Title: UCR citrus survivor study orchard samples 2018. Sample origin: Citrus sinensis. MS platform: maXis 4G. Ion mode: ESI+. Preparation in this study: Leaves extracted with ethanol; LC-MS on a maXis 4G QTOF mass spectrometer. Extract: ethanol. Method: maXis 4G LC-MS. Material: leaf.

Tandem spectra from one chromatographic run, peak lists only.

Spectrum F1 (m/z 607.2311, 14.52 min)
146.998: 18, 151.148: 22, 164.079: 21, 164.147: 18, 180.110: 18, 216.923: 14
230.146: 16, 263.118: 14, 277.149: 16, 284.090: 14, 307.184: 16, 319.175: 17
336.928: 31, 337.200: 16, 345.144: 15, 349.142: 100, 350.148: 29, 351.149: 14
405.206: 18, 407.869: 14, 431.240: 16, 443.234: 19, 447.407: 15, 493.343: 17
542.822: 20, 569.018: 18, 604.445: 19, 604.847: 16

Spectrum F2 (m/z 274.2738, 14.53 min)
80.946: 11, 86.058: 3, 147.120: 4, 149.098: 4, 160.029: 4, 172.073: 15
173.069: 4, 181.090: 4, 182.098: 3, 202.082: 27, 203.087: 9, 209.090: 4
213.085: 6, 215.160: 3, 216.913: 3, 217.081: 3, 219.071: 5, 224.101: 4
226.085: 7, 227.094: 3, 243.731: 3, 256.125: 6, 256.140: 8, 256.260: 12
257.138: 9, 272.186: 3, 272.256: 2, 274.275: 100

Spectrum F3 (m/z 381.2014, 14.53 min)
90.975: 11, 107.966: 7, 123.043: 10, 128.954: 7, 137.057: 7, 157.018: 9
158.966: 7, 179.037: 7, 190.060: 8, 203.032: 7, 209.072: 10, 215.034: 18
225.071: 10, 242.900: 7, 256.123: 8, 257.083: 16, 267.105: 7, 271.100: 10
273.198: 7, 297.120: 12, 313.143: 100, 319.133: 7, 319.158: 8, 321.137: 7
323.151: 9, 353.198: 8, 379.173: 10, 379.207: 24

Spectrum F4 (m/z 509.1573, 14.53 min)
123.118: 12, 137.056: 6, 141.130: 5, 181.082: 7, 213.105: 5, 216.927: 6
250.180: 7, 251.067: 31, 252.063: 10, 262.818: 5, 264.099: 5, 267.112: 5
279.162: 6, 281.078: 100, 282.089: 11, 283.066: 7, 299.093: 13, 307.184: 5
311.147: 5, 336.797: 7, 352.762: 5, 355.153: 5, 375.247: 6, 407.215: 10
414.794: 6, 489.006: 6, 507.188: 7, 507.325: 6

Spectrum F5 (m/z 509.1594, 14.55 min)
103.020: 8, 149.061: 8, 158.941: 8, 175.977: 11, 189.985: 7, 231.080: 7
251.068: 41, 252.073: 11, 252.881: 10, 256.969: 9, 268.121: 8, 269.076: 16
280.149: 13, 281.080: 100, 282.086: 37, 283.250: 8, 292.097: 8, 294.100: 8
299.092: 18, 308.871: 8, 323.138: 7, 363.143: 8, 383.201: 7, 439.099: 7
449.164: 8, 506.454: 11, 507.332: 23, 507.382: 9

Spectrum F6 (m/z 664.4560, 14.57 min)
80.952: 1, 158.961: 3, 183.068: 2, 193.083: 2, 216.144: 1, 226.945: 5
243.179: 1, 252.962: 1, 339.140: 3, 345.234: 2, 390.136: 1, 396.216: 10
398.222: 3, 403.209: 2, 404.189: 2, 405.222: 2, 407.246: 1, 409.221: 1
422.203: 1, 432.139: 2, 438.223: 6, 458.812: 2, 531.481: 2, 620.422: 6
640.989: 1, 662.446: 2, 662.578: 1, 664.457: 100

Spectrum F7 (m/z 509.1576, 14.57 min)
90.975: 12, 115.077: 7, 122.107: 6, 123.046: 15, 158.959: 6, 177.097: 5
179.107: 6, 194.965: 7, 211.092: 6, 218.919: 6, 226.952: 6, 228.227: 6
234.896: 6, 235.133: 6, 238.906: 6, 251.064: 33, 252.069: 17, 269.083: 6
281.079: 100, 282.084: 10, 299.091: 8, 302.854: 6, 303.921: 8, 306.895: 18
314.896: 6, 407.229: 7, 474.401: 6, 507.331: 7

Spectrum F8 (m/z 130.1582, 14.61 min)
78.996: 5, 86.940: 3, 109.018: 5, 111.020: 4, 112.086: 4, 119.951: 5
130.158: 100

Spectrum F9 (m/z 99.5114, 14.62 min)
78.997: 5, 79.996: 15, 87.002: 6, 88.003: 14, 89.001: 23, 89.035: 2
90.949: 4, 97.008: 100, 98.007: 19

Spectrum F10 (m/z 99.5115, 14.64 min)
79.001: 21, 79.994: 12, 83.996: 16, 84.947: 3, 84.992: 5, 87.004: 4
88.003: 73, 89.001: 22, 89.999: 4, 92.949: 4, 93.001: 16, 93.998: 3
96.007: 8, 97.009: 100, 98.007: 64

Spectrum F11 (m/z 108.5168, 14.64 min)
77.002: 7, 77.997: 40, 78.999: 20, 80.939: 18, 82.995: 9, 85.008: 27
86.005: 10, 87.003: 100, 87.070: 11, 87.103: 8, 88.003: 23, 89.955: 10
94.011: 14, 96.010: 45, 96.940: 10, 97.009: 32, 98.013: 74, 98.950: 11
106.014: 13, 107.017: 14

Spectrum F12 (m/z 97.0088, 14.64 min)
75.999: 11, 78.001: 19, 78.997: 29, 83.997: 11, 87.001: 12, 88.004: 100
97.008: 90
